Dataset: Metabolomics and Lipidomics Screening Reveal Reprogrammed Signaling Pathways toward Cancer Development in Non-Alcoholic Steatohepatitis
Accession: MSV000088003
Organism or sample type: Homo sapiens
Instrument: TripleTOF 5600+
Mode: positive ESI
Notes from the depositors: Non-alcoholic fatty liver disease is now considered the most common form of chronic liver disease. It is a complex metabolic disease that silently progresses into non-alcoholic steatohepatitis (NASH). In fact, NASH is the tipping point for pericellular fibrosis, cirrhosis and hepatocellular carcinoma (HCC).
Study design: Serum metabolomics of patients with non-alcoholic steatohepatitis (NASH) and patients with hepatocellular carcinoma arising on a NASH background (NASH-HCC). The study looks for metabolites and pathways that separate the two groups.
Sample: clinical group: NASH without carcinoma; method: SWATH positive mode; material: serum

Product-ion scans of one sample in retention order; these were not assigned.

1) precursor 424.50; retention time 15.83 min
strong (>30%): 119.086 409.165 415.213 416.220 417.260
medium (5-30%): 135.081 257.075 281.143 410.171 417.212

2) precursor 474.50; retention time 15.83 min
strong (>30%): 184.074 453.170 468.311 469.312
medium (5-30%): 341.019 429.086 445.125 450.303 454.173 455.169

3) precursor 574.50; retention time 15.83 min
strong (>30%): 483.113 542.185 543.201 553.276 557.275 560.202 563.318 566.374
medium (5-30%): 555.296 556.283

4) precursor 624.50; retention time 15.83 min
strong (>30%): 355.067 356.071 601.322 602.314 610.177 611.182 612.181 616.169
medium (5-30%): 607.331 616.446

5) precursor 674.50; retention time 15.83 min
strong (>30%): 653.340 659.327 660.319 661.331
medium (5-30%): 341.021 409.163 429.094 658.349 662.378 666.393

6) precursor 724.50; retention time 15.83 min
strong (>30%): 425.133 701.566 705.239 707.293 710.408 713.333 716.406 717.358 719.323 722.431

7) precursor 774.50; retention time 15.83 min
strong (>30%): 184.074 758.566 759.572
medium (5-30%): 758.228 759.230 760.223 760.587 769.305 770.335 772.455

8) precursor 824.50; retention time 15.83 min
strong (>30%): 425.135 453.171 810.385 810.586 818.420 819.226 819.441 820.494 821.522 822.525

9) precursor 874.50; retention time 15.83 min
strong (>30%): 416.221 453.167 506.260 852.955 854.230 857.301 861.504 867.009 870.415 872.638

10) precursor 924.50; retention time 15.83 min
strong (>30%): 416.218 692.378 824.263 901.449 903.514 905.420 907.820 913.355 919.853 922.149

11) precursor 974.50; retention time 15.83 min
strong (>30%): 416.215 702.334 846.208 954.170 955.569 956.122 958.173 960.344 965.601 968.992

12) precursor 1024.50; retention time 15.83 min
strong (>30%): 416.210 702.348 1001.760 1002.324 1010.695 1011.674 1012.728 1013.521 1020.511 1022.312
